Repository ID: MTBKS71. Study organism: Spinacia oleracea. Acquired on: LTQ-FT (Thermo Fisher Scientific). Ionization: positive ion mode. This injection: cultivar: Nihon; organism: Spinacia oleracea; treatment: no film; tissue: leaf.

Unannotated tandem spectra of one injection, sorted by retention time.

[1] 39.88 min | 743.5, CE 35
strong (>30%): 571.4 655.9 693.4
medium (5-30%): 311.3 607.3 608.1 609.3 725.4 727.1 727.9

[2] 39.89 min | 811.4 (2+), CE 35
strong (>30%): 680.1 736.6
medium (5-30%): 666.1 680.9 722.6 737.4 788.6 793.6 1164.5 1165.5

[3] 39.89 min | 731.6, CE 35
strong (>30%): 713.4
medium (5-30%): 589.4 590.5 606.6 654.4

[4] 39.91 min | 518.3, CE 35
strong (>30%): 184.1 500.3

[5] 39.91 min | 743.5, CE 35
strong (>30%): 571.4 693.4
medium (5-30%): 311.3 335.1 607.4 608.2 655.8 684.5 694.1 725.0

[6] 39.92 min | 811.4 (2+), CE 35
strong (>30%): 680.0 736.5
medium (5-30%): 665.8 666.5 680.9 723.0 737.5 788.1 1164.4 1165.5

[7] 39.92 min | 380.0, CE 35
strong (>30%): 311.1 311.9
medium (5-30%): 310.2

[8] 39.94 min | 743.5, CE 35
strong (>30%): 571.5 607.3 655.8 693.6
medium (5-30%): 570.9 608.2 646.7 656.5 680.0 684.6

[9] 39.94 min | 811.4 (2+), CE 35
strong (>30%): 680.1 736.3 737.0
medium (5-30%): 666.1 680.9 723.0 788.1 1164.4 1165.5 1221.5

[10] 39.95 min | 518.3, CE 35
strong (>30%): 184.1 500.3

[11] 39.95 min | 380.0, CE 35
strong (>30%): 312.0
medium (5-30%): 310.0 311.0

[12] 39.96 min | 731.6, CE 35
strong (>30%): 713.3
medium (5-30%): 589.4 590.4 644.4 654.5

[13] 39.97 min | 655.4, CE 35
strong (>30%): 231.4 318.3 374.3 581.8 596.3 623.0 636.7
medium (5-30%): 220.3 437.2 496.8

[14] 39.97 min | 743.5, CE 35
strong (>30%): 571.5
medium (5-30%): 335.2 607.3 646.9 655.9 684.1 693.5 694.3 725.0 728.0

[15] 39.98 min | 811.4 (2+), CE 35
strong (>30%): 679.7 680.4 736.5
medium (5-30%): 666.1 722.6 737.4 788.0 1164.4 1165.5 1221.5

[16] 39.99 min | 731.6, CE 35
strong (>30%): 713.5
medium (5-30%): 589.5 590.4 654.5
weak (<5%): 448.5 530.4 692.9

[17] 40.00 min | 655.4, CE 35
strong (>30%): 255.4 443.0 595.3 600.4 637.4
medium (5-30%): 447.4 508.2 524.5 606.4 636.7

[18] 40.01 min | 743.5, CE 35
strong (>30%): 571.4 607.3 655.7 693.6
medium (5-30%): 317.2 608.4 656.4 684.1 722.9 725.2

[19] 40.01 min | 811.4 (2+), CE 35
strong (>30%): 666.0 679.7 680.5 722.6 736.3 737.0 1164.4
medium (5-30%): 788.1 1165.4 1221.5

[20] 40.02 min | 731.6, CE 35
strong (>30%): 713.3
medium (5-30%): 589.4 590.3 654.4
weak (<5%): 470.1

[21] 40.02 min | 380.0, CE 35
strong (>30%): 312.0
medium (5-30%): 310.0 311.0

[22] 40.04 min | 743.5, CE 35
strong (>30%): 571.4 607.3
medium (5-30%): 315.5 317.3 608.0 655.8 656.6 680.1 684.4 693.4

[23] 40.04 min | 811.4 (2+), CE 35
strong (>30%): 680.1 736.3 737.1
medium (5-30%): 666.4 680.9 722.6 788.1 1065.4 1164.4 1165.4

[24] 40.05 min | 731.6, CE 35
strong (>30%): 713.4
medium (5-30%): 530.5 590.1 590.7 654.3
weak (<5%): 695.4

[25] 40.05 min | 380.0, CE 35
strong (>30%): 311.2 312.0
medium (5-30%): 310.0

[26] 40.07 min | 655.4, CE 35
strong (>30%): 309.9 369.4 394.1 443.1 507.4 540.4 558.3 608.5 617.3 637.4

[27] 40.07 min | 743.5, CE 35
strong (>30%): 571.4 655.8
medium (5-30%): 317.3 607.3 609.3 646.6 684.1 693.7 694.6 725.5

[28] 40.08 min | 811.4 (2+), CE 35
strong (>30%): 680.1 736.5
medium (5-30%): 666.5 681.0 723.0 737.4 787.9 788.6 1164.4 1165.5

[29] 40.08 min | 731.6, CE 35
strong (>30%): 713.4
medium (5-30%): 530.1 590.3 692.2 693.5 712.7
weak (<5%): 239.3 548.0 589.6

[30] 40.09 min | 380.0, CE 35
strong (>30%): 311.1 311.9
medium (5-30%): 310.1

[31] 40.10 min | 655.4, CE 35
strong (>30%): 442.2 445.0 539.9 594.1 594.9 596.3 609.2 623.1 627.4 636.6

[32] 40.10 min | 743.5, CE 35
strong (>30%): 571.4 655.7 693.6
medium (5-30%): 607.3 608.3 646.8 680.0 684.2 725.2 728.8

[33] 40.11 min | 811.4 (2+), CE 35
strong (>30%): 666.0 680.0 736.2 736.9
medium (5-30%): 680.9 722.6 788.1 1164.5 1165.4 1221.4

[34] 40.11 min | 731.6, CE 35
strong (>30%): 713.3
medium (5-30%): 590.4 606.4 654.3
weak (<5%): 589.3 671.3 682.3

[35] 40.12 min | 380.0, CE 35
strong (>30%): 311.1 311.9
medium (5-30%): 310.1

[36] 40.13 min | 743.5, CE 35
strong (>30%): 571.5
medium (5-30%): 311.2 607.1 608.3 647.0 655.7 656.3 693.3 725.4 728.2

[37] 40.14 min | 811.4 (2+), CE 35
strong (>30%): 680.1 736.6
medium (5-30%): 665.7 666.5 681.0 722.6 737.4 788.1 1164.4 1165.5

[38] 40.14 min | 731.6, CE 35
strong (>30%): 713.3
medium (5-30%): 589.5 590.4 654.3
weak (<5%): 530.4 611.1

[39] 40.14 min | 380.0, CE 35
strong (>30%): 311.2 312.0
medium (5-30%): 310.0

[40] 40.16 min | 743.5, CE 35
strong (>30%): 571.4
medium (5-30%): 311.4 607.3 646.6 656.1 679.7 693.3 694.1 722.1 725.3

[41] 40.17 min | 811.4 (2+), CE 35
strong (>30%): 680.5 736.7 737.4
medium (5-30%): 666.1 679.9 722.8 788.2 1164.4 1165.5 1222.5

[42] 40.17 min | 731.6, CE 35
strong (>30%): 713.4
medium (5-30%): 590.3 606.6 653.9

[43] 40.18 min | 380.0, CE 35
strong (>30%): 311.1 311.9
medium (5-30%): 310.1

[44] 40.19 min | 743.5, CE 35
strong (>30%): 571.4
medium (5-30%): 335.3 607.3 608.4 609.4 655.7 656.6 693.5 725.1
weak (<5%): 707.8

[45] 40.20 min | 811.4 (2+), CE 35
strong (>30%): 680.0 736.6
medium (5-30%): 666.0 681.0 722.6 737.5 788.0 1164.4 1165.4 1221.5

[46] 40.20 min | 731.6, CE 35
strong (>30%): 713.4
medium (5-30%): 589.4 590.2 606.6
weak (<5%): 548.6 654.4 712.3

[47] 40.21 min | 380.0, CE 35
strong (>30%): 311.1 312.0
medium (5-30%): 310.1

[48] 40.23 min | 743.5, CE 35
strong (>30%): 571.3 607.2 655.6 693.3
medium (5-30%): 646.4 647.1 656.3 694.0 725.2 732.0

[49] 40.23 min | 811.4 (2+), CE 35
strong (>30%): 680.0 736.6
medium (5-30%): 666.1 680.9 722.3 723.1 737.4 788.6 1164.4 1165.4

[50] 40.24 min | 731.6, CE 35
strong (>30%): 713.3
medium (5-30%): 589.3 590.4 654.2
weak (<5%): 606.8

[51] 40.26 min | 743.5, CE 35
strong (>30%): 571.4
medium (5-30%): 607.2 656.0 680.2 684.5 687.6 693.3 694.2 725.4 728.0

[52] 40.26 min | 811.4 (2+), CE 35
strong (>30%): 680.0 736.2 736.9
medium (5-30%): 666.1 681.0 722.5 788.0 1164.4 1165.5 1221.5

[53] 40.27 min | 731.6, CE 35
strong (>30%): 713.4
medium (5-30%): 548.5 589.1 590.4 654.2 681.9

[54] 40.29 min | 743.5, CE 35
strong (>30%): 571.4 693.4
medium (5-30%): 606.9 607.6 608.5 646.7 656.1 694.3 725.2 727.7

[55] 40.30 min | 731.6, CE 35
strong (>30%): 713.4
medium (5-30%): 590.4 654.3
weak (<5%): 548.4 589.3

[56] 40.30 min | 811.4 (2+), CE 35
strong (>30%): 680.0 736.6
medium (5-30%): 665.8 666.5 681.0 722.6 737.4 788.5 1164.4 1165.5

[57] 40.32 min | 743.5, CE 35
strong (>30%): 571.4 693.5
medium (5-30%): 311.2 607.3 608.3 646.8 655.8 656.4 684.3 725.2

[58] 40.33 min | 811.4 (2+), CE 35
strong (>30%): 680.0 736.5
medium (5-30%): 666.4 681.0 723.1 737.5 788.0 1164.4 1165.5 1221.5

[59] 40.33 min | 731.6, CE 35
strong (>30%): 713.4
medium (5-30%): 589.4 590.6

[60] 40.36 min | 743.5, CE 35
strong (>30%): 571.4 693.5
medium (5-30%): 335.2 415.2 607.2 608.3 655.9 680.0 725.2
weak (<5%): 456.3

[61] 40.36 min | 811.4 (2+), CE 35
strong (>30%): 680.1 736.6
medium (5-30%): 666.1 681.0 723.0 737.3 788.1 1164.4 1165.4 1221.5

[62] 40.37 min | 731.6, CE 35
strong (>30%): 713.4
medium (5-30%): 589.5 590.5 654.2
weak (<5%): 606.4

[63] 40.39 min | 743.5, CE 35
strong (>30%): 571.4 693.7
medium (5-30%): 315.5 497.7 498.3 607.3 646.3 655.9 724.7 728.2

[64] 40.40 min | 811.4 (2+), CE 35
strong (>30%): 679.8 680.4 736.6
medium (5-30%): 666.1 722.6 737.5 788.1 1065.5 1164.4 1165.4

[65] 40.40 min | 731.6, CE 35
strong (>30%): 713.4
medium (5-30%): 589.6 590.5 654.2

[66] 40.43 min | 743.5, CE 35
strong (>30%): 571.5 607.3 655.7
medium (5-30%): 317.2 335.2 573.9 656.5 684.7 693.9 724.9

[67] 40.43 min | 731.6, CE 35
strong (>30%): 713.5
medium (5-30%): 590.3 712.8
weak (<5%): 589.2

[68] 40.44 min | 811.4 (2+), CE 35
strong (>30%): 679.7 680.4 736.6
medium (5-30%): 666.0 722.6 737.5 788.0 1164.5 1165.4 1221.4

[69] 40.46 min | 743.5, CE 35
strong (>30%): 571.3 693.4
medium (5-30%): 311.2 315.3 607.3 608.3 655.8 683.9 694.0 725.1

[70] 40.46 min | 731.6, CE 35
strong (>30%): 713.3
medium (5-30%): 589.6 590.6 672.0
weak (<5%): 654.2

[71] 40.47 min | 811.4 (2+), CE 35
strong (>30%): 680.5 736.6
medium (5-30%): 666.1 679.9 722.7 737.4 788.2 1065.4 1164.5 1165.5

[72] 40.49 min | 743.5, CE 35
strong (>30%): 571.5 693.6
medium (5-30%): 311.4 607.2 646.4 656.4 678.6 680.4 688.1 725.3

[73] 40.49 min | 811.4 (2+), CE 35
strong (>30%): 666.0 679.7 680.4 736.3 736.9
medium (5-30%): 722.6 788.1 1164.5 1165.4 1222.4

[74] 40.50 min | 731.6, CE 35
strong (>30%): 713.5
medium (5-30%): 548.6 589.4 590.4 606.6 654.3 712.8

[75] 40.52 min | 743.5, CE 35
strong (>30%): 571.4 607.3
medium (5-30%): 317.4 335.5 656.1 656.8 679.8 693.4 694.2 725.3

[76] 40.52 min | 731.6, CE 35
strong (>30%): 713.5
medium (5-30%): 506.0 589.6 590.5 654.3 712.7

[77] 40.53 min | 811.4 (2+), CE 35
strong (>30%): 679.8 680.5 736.6
medium (5-30%): 666.1 722.6 737.4 788.1 793.4 1164.5 1165.5

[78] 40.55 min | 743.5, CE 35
strong (>30%): 571.4 693.6
medium (5-30%): 335.2 607.3 608.3 647.2 655.6 656.6 722.4 725.3

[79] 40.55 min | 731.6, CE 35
strong (>30%): 713.3
medium (5-30%): 589.4 590.4

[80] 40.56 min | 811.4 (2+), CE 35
strong (>30%): 679.8 680.5 736.6
medium (5-30%): 665.9 666.5 722.6 737.4 788.1 1164.5 1165.4

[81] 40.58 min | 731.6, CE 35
strong (>30%): 713.4
medium (5-30%): 589.5 590.5 606.6
weak (<5%): 592.6 654.0

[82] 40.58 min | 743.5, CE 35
strong (>30%): 571.3
medium (5-30%): 311.2 607.2 608.4 655.7 656.5 679.8 684.2 693.4 694.1

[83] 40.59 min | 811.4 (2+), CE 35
strong (>30%): 666.2 679.8 680.5 736.2 737.0
medium (5-30%): 722.7 788.2 1164.4 1165.4 1221.5

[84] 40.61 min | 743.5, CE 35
strong (>30%): 571.5
medium (5-30%): 317.4 607.3 646.6 655.8 684.5 693.2 693.9 725.3 728.0

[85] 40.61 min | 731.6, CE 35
strong (>30%): 713.4
medium (5-30%): 590.3 654.4
weak (<5%): 588.7 589.5

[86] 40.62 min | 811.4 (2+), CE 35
strong (>30%): 666.0 680.0 722.7 736.2 736.8
medium (5-30%): 680.9 737.5 788.6 1164.4 1165.4

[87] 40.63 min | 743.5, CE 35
strong (>30%): 571.3
medium (5-30%): 317.3 607.3 608.2 655.7 680.1 684.4 693.6 722.1 725.5

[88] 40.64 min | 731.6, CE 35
strong (>30%): 713.4
medium (5-30%): 589.3 590.5 606.5
weak (<5%): 548.6 654.5 712.5

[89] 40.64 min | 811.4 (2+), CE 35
strong (>30%): 679.7 680.4 736.6
medium (5-30%): 665.8 666.5 722.7 737.4 788.1 1164.4 1165.5

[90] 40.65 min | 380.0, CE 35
strong (>30%): 312.0
medium (5-30%): 310.0 311.1

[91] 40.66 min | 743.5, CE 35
strong (>30%): 571.3 655.7 693.4
medium (5-30%): 317.3 607.3 608.3 646.8 679.8 723.7 728.1

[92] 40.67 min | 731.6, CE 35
strong (>30%): 713.3
medium (5-30%): 589.8 590.5
weak (<5%): 246.1 654.5

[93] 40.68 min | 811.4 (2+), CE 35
strong (>30%): 680.1 736.5
medium (5-30%): 666.1 681.1 722.6 737.5 788.1 1164.5 1165.5 1221.5

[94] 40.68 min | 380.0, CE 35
strong (>30%): 311.1 311.9
medium (5-30%): 310.0

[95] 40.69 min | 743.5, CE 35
strong (>30%): 571.5 693.5
medium (5-30%): 311.3 335.4 570.9 607.0 646.8 656.0 680.0 725.2

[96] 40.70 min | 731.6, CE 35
strong (>30%): 713.4
medium (5-30%): 589.5 654.6
weak (<5%): 498.1 590.5

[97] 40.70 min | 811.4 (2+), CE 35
strong (>30%): 679.7 680.5 736.3 737.0 1164.5
medium (5-30%): 665.8 666.5 722.6 788.0 1165.5

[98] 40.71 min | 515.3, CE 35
strong (>30%): 173.8 199.2 317.4 353.3 403.2 423.7 479.3 497.2
medium (5-30%): 245.3 369.1

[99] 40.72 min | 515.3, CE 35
strong (>30%): 277.2 287.2 355.1 383.3 443.6 452.3 479.2 497.5
medium (5-30%): 159.4 271.2

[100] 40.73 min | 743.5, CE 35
strong (>30%): 571.4
medium (5-30%): 607.3 655.9 693.6
weak (<5%): 261.3 317.3 606.3 608.4 609.4 723.7
